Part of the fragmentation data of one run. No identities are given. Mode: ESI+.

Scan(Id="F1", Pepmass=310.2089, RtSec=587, x=np.array([95.034,108.042,109.048,110.058,122.058,123.063,136.073,150.089,164.104,179.128,193.143,194.148,208.130,211.118,223.141,225.133,226.136,237.157,238.161,248.198,280.211,281.214,310.209]), intensity=np.array([51.0,38.7,6.3,10.5,35.2,5.3,6.8,13.2,10.6,29.0,99.2,12.2,5.9,18.1,28.6,62.0,7.1,100.0,7.5,9.5,55.3,6.6,65.5]))

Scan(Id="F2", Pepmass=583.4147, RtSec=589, x=np.array([95.034,108.042,110.057,122.058,150.088,164.105,179.128,193.143,194.116,211.117,223.141,225.134,237.157,258.229,266.197,280.213,296.194,297.196,310.209,311.213]), intensity=np.array([22.9,11.2,6.1,8.9,4.2,4.2,26.5,20.8,3.2,17.9,42.2,13.6,26.7,3.6,9.9,11.7,87.8,13.2,100.0,12.6]))

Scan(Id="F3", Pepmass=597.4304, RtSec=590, x=np.array([95.034,108.042,122.057,164.105,179.127,193.143,223.141,225.133,237.156,280.211,310.209,311.212]), intensity=np.array([12.3,6.0,4.0,3.3,4.9,18.1,6.8,11.6,27.8,9.0,100.0,14.4]))

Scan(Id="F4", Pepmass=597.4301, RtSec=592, x=np.array([95.034,108.042,122.057,179.128,193.143,211.117,223.141,225.133,237.157,238.160,280.211,310.209,311.212,322.209]), intensity=np.array([12.6,6.9,4.5,6.8,16.5,4.3,11.4,10.1,24.5,3.8,7.9,100.0,15.7,3.6]))

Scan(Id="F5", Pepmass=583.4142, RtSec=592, x=np.array([95.034,108.042,110.057,122.058,150.089,179.127,193.144,194.114,211.118,223.142,225.133,237.157,266.197,280.213,296.194,297.197,310.210,311.212]), intensity=np.array([24.8,12.6,5.5,8.6,7.3,35.8,16.8,4.0,17.0,42.5,10.6,25.7,9.8,9.1,95.6,11.6,100.0,12.6]))

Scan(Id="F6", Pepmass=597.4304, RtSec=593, x=np.array([95.034,108.042,122.058,179.128,193.143,211.117,223.141,225.133,237.156,249.155,280.211,296.194,310.209,311.212,322.209]), intensity=np.array([15.8,5.2,4.7,9.0,15.6,5.3,12.6,9.2,21.4,3.5,8.1,6.8,100.0,14.4,5.4]))

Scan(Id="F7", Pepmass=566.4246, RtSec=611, x=np.array([95.035,108.042,122.058,179.127,211.117,223.141,224.145,266.196,293.220,294.222,296.194,297.196]), intensity=np.array([11.4,9.7,5.5,24.8,12.8,31.3,4.4,10.7,91.0,34.0,100.0,11.3]))

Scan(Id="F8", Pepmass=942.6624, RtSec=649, x=np.array([300.111,311.200,340.191,341.194,358.201,376.213,412.235,425.242,427.262,439.261,524.360,568.374,569.377,611.430,612.433,641.426,642.427,643.431]), intensity=np.array([7.6,4.5,39.6,6.4,23.3,3.4,7.6,7.7,3.7,3.5,4.1,27.7,8.5,19.2,6.9,100.0,29.2,4.7]))

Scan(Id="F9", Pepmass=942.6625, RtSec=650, x=np.array([300.110,311.199,313.116,340.191,341.193,358.200,359.203,376.211,412.235,425.244,427.258,524.362,568.374,569.377,611.427,612.433,641.425,642.428,643.432]), intensity=np.array([7.1,3.1,3.4,39.6,7.1,23.7,4.1,4.0,8.1,7.0,3.2,3.1,28.9,7.7,21.3,6.1,100.0,34.3,4.7]))

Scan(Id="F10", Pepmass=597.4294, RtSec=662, x=np.array([95.034,108.042,122.057,150.089,179.128,207.159,211.117,223.141,239.149,251.173,266.196,294.226,296.194,297.197,324.225,325.228]), intensity=np.array([16.4,9.9,8.6,4.6,21.7,16.0,11.7,24.4,11.3,28.0,9.5,8.0,89.6,13.4,100.0,12.7]))

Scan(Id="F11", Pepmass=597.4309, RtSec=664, x=np.array([95.034,108.042,110.057,122.058,150.089,178.120,179.128,207.158,211.117,223.141,239.148,251.173,266.196,294.226,296.194,297.196,324.225,325.229]), intensity=np.array([24.5,12.8,6.7,8.9,6.2,5.0,25.8,23.5,13.8,33.3,17.0,37.0,11.2,12.2,92.8,14.4,100.0,15.3]))

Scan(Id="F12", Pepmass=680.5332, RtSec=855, x=np.array([231.143,350.257,350.759,351.260,353.265,354.269,515.395,515.896,516.398]), intensity=np.array([8.9,46.2,19.1,4.5,100.0,16.3,21.5,14.2,4.5]))

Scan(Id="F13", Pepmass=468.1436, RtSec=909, x=np.array([103.054,105.070,106.074,468.144]), intensity=np.array([6.3,100.0,5.4,49.1]))

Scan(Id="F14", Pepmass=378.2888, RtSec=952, x=np.array([95.086,112.027,131.001,267.268,323.225,341.236,341.304,342.306,359.317,378.287]), intensity=np.array([15.4,21.2,42.0,26.8,29.4,18.9,45.3,18.4,15.6,100.0]))

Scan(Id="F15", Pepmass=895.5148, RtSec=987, x=np.array([178.119,234.182,236.036,237.042,238.049,248.163,250.176,265.187,294.177,336.111,337.118,338.126,355.128,367.113,368.124,369.133,895.513]), intensity=np.array([6.1,8.6,5.0,5.3,6.1,6.8,7.7,9.4,4.6,13.5,14.0,12.2,5.4,4.4,5.7,5.2,100.0]))

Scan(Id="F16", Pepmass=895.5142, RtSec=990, x=np.array([178.119,232.166,234.182,236.034,237.042,238.049,248.160,250.177,256.061,265.188,294.179,336.109,337.118,338.126,351.122,355.128,368.124,893.515,895.511]), intensity=np.array([4.9,5.8,9.8,5.4,4.7,6.2,4.9,8.4,6.4,13.4,5.0,13.0,15.4,12.6,6.2,5.7,6.7,7.6,100.0]))

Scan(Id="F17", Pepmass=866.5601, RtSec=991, x=np.array([212.200,234.182,283.120,326.174,338.162,356.173,357.176,425.231,426.235,443.243,538.315,593.357,611.368,612.369,680.423,681.429,793.508,866.559]), intensity=np.array([9.8,5.0,12.9,13.6,4.0,41.9,5.9,16.6,2.9,6.9,3.1,3.1,10.7,3.6,16.7,6.3,5.1,100.0]))

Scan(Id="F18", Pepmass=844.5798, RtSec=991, x=np.array([212.200,290.190,316.181,317.184,334.191,360.181,385.239,403.249,571.374,572.376,573.381]), intensity=np.array([20.0,3.4,100.0,14.5,27.8,3.9,5.3,7.5,97.0,25.8,4.7]))

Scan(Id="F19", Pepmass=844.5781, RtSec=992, x=np.array([212.200,272.180,316.181,317.184,334.192,335.195,360.181,385.239,403.250,571.374,572.376,573.378]), intensity=np.array([17.7,3.2,100.0,12.1,24.1,3.1,3.1,4.6,6.3,89.1,25.1,3.9]))

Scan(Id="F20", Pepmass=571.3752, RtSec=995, x=np.array([127.111,144.138,156.138,186.107,204.118,212.200,213.203,222.128,236.159,254.169,272.180,290.191,296.195,316.180,317.182,334.191,385.238,403.248,571.374]), intensity=np.array([27.5,15.0,5.0,16.0,7.7,48.8,6.2,15.6,5.4,20.7,17.3,9.1,5.8,71.6,6.5,19.8,8.9,11.3,100.0]))

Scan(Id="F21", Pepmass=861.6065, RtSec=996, x=np.array([212.201,316.180,317.184,326.176,334.191,356.174,425.233,571.374,572.378,573.383,611.364,680.423,793.507]), intensity=np.array([17.1,81.9,10.0,5.9,20.6,15.2,7.9,100.0,29.1,5.1,9.2,11.5,6.1]))

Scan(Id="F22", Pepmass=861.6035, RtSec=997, x=np.array([212.201,283.120,316.180,317.183,326.176,334.191,356.173,385.240,403.248,425.230,571.374,572.376,573.380,611.367,680.425,793.505]), intensity=np.array([17.5,5.8,87.1,13.3,5.2,17.6,13.4,4.5,4.5,5.7,100.0,31.9,5.9,6.6,11.9,4.7]))

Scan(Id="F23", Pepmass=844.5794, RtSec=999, x=np.array([212.200,316.181,317.184,334.192,385.239,403.250,571.375,572.378,573.382]), intensity=np.array([17.9,100.0,13.8,17.7,7.4,4.9,88.9,24.0,3.2]))

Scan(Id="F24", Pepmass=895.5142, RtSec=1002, x=np.array([92.047,111.921,152.949,178.122,198.990,232.166,234.184,236.034,237.041,238.049,248.163,250.178,254.046,256.060,265.189,294.179,322.108,324.124,336.110,337.118,338.126,351.120,354.119,355.128,366.112,368.126,369.131,385.128,623.317,893.516,895.514]), intensity=np.array([2.5,2.5,2.4,5.5,3.9,5.0,7.5,5.5,4.3,4.7,5.9,7.5,3.6,4.8,11.2,5.4,3.1,4.2,11.6,15.0,10.9,4.8,4.3,4.7,4.4,8.8,4.0,3.2,4.9,5.5,100.0]))

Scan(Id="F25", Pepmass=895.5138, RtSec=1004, x=np.array([178.120,198.989,234.183,236.034,237.041,238.049,248.162,250.176,254.043,256.060,265.188,294.179,322.108,336.110,337.118,338.125,354.121,368.124,369.129,623.316,893.514,895.514]), intensity=np.array([5.9,4.8,10.7,5.0,4.6,6.3,7.1,8.8,4.8,6.2,10.5,6.6,3.9,18.1,15.4,15.6,5.3,9.8,5.2,5.4,6.6,100.0]))

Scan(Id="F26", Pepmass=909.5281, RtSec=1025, x=np.array([234.182,250.178,265.189,336.112,337.119,338.126,351.130,368.124,907.536,909.530]), intensity=np.array([4.5,6.3,7.2,9.0,8.4,8.2,6.2,5.7,6.6,100.0]))

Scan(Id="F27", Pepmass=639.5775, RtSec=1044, x=np.array([73.052,86.060,142.122,185.177,186.180,229.190,255.241,272.245,273.248,302.242]), intensity=np.array([9.0,9.1,9.3,32.8,6.9,4.4,17.4,100.0,15.5,6.4]))

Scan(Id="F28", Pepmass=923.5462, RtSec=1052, x=np.array([178.121,234.184,236.034,238.049,248.162,250.177,254.045,256.060,265.188,294.179,336.111,337.119,338.125,364.144,368.125,369.132,921.551,923.545]), intensity=np.array([3.0,5.0,3.6,3.6,4.7,6.5,3.5,3.3,5.4,3.2,8.7,8.3,8.4,5.2,6.0,3.3,5.0,100.0]))

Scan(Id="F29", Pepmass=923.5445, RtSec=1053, x=np.array([152.948,178.120,198.990,219.032,232.166,234.183,236.034,237.042,238.048,248.163,250.176,256.061,265.189,294.180,322.107,336.111,337.118,338.126,354.122,355.130,364.141,365.149,366.110,366.156,368.124,369.132,385.127,651.343,921.549,923.546]), intensity=np.array([2.9,5.0,3.4,2.3,2.1,4.7,2.7,3.2,2.6,4.7,4.4,3.4,7.0,2.8,2.6,9.9,9.6,7.2,3.2,2.7,4.0,3.7,2.7,4.4,6.4,3.0,2.6,2.9,4.2,100.0]))

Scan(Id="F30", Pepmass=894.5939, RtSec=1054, x=np.array([212.199,283.122,326.175,356.173,384.205,425.233,611.370,628.360,639.400,680.428,708.458,709.458,821.542,885.360,894.592]), intensity=np.array([4.2,5.6,5.6,16.6,8.3,8.2,5.5,4.0,7.2,5.5,10.9,4.1,6.8,3.8,100.0]))

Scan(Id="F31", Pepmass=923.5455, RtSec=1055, x=np.array([178.118,180.980,198.991,206.149,219.032,232.167,234.183,236.033,237.041,238.050,248.160,250.177,254.043,256.060,262.214,265.188,278.207,293.221,294.180,324.123,336.111,337.118,338.124,351.122,352.128,355.128,364.143,365.150,366.107,368.124,369.129,385.127,623.317,651.351,921.550,923.544]), intensity=np.array([3.7,2.6,2.6,2.2,2.2,3.1,4.9,3.9,2.8,4.2,4.2,5.8,2.5,4.4,2.9,5.9,3.3,2.7,2.8,2.3,12.9,10.5,9.3,3.6,2.8,3.5,3.0,3.6,3.1,5.9,3.5,2.8,2.9,3.1,5.2,100.0]))

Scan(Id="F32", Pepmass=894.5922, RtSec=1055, x=np.array([212.200,240.231,283.121,311.151,326.175,354.206,356.173,357.175,384.204,425.232,443.242,453.263,611.366,639.398,640.401,680.426,708.455,709.460,821.538,822.543,894.592]), intensity=np.array([3.3,1.8,5.0,2.9,5.3,2.6,18.7,2.8,7.7,6.3,4.1,3.6,4.2,5.7,2.3,5.3,9.6,3.7,5.0,2.5,100.0]))

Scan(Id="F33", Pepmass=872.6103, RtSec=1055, x=np.array([212.200,240.232,316.181,317.184,334.191,335.195,344.212,345.216,362.223,385.239,403.251,571.373,572.376,599.406,600.408,601.411]), intensity=np.array([17.2,9.9,100.0,14.2,22.1,3.4,39.2,6.8,11.0,6.3,5.2,47.4,13.9,87.3,27.1,3.2]))

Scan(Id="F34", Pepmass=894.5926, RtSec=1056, x=np.array([100.979,170.036,212.199,234.182,240.231,283.120,311.153,326.175,338.163,354.207,356.173,357.175,384.205,425.231,426.235,443.243,453.264,471.273,611.369,639.400,640.402,680.428,708.458,709.459,821.541,822.545,894.592]), intensity=np.array([2.0,1.2,3.1,3.5,1.7,5.0,3.2,6.9,1.6,2.5,22.6,3.0,8.9,8.9,1.3,3.9,3.5,1.9,4.5,7.4,1.7,4.3,9.2,3.4,4.6,1.7,100.0]))

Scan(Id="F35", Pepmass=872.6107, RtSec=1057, x=np.array([212.201,240.232,316.181,317.184,334.191,344.212,345.215,362.224,385.240,403.250,431.279,571.375,572.378,599.406,600.410,601.413]), intensity=np.array([14.2,9.0,100.0,14.6,18.8,41.6,6.3,10.5,5.7,5.5,3.1,47.3,14.0,87.8,27.0,4.3]))

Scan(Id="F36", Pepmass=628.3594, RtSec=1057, x=np.array([86.097,155.143,172.170,226.088,240.069,240.231,242.072,244.100,260.082,267.128,268.100,270.104,284.128,285.138,288.113,295.156,296.119,297.126,299.141,313.168,324.149,325.157,327.173,329.116,357.148,369.219,383.234,387.230,401.246,455.293,457.309,568.364,569.366,598.361,599.363,628.359]), intensity=np.array([7.4,9.4,8.2,7.9,9.3,14.9,18.5,9.0,10.4,17.1,7.9,9.9,12.2,12.1,11.5,12.7,22.1,22.2,16.6,10.7,15.5,25.2,13.1,10.9,12.1,9.1,20.0,13.3,20.5,7.3,7.6,79.2,22.0,91.8,30.8,100.0]))

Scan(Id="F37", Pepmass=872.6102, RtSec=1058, x=np.array([212.200,240.231,316.181,317.185,334.192,344.212,345.216,362.223,385.239,403.251,413.270,571.375,572.378,599.406,600.410,601.411]), intensity=np.array([14.4,9.6,100.0,15.6,19.7,43.8,7.0,11.6,7.1,6.1,3.5,49.4,13.8,90.5,28.1,3.9]))

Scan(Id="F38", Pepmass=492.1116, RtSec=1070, x=np.array([179.064,181.060,195.076,195.094,197.091,277.024,278.028,279.025,289.035,291.032,294.027,295.036,296.037,297.034,298.034,305.031,306.034,307.029,308.031,490.114,492.115]), intensity=np.array([5.6,6.2,5.3,6.7,4.6,8.7,4.4,12.3,4.9,3.7,7.3,43.8,22.5,38.4,4.2,42.4,19.4,45.5,7.3,100.0,8.0]))

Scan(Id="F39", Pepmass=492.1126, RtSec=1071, x=np.array([179.064,181.060,193.080,194.083,195.077,197.091,259.016,277.025,278.028,279.023,291.031,294.029,295.036,296.037,297.033,298.036,305.031,306.035,307.028,308.030,490.113,492.111]), intensity=np.array([4.1,4.9,3.5,3.1,4.9,4.5,4.4,9.9,4.8,9.1,4.2,5.3,39.6,18.6,36.6,6.5,41.7,17.2,45.2,8.4,100.0,8.0]))

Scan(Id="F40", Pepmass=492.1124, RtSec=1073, x=np.array([179.063,277.025,279.022,281.040,289.037,294.031,295.036,296.038,297.034,298.033,305.031,306.034,307.028,308.032,490.113,492.114]), intensity=np.array([6.3,13.6,10.0,5.3,7.0,6.7,40.4,22.7,41.4,7.7,41.8,20.0,37.4,8.1,100.0,8.0]))

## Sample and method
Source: Burkholderia
Instrument: impact
Run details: medium: LB; extract: solid-phase extraction; time: 48 h; strain: Burkholderia cenocepacia K56-2
Dataset: Burkholderia trimethoprim LB
Keywords: Burkholderia, Trimethoprim
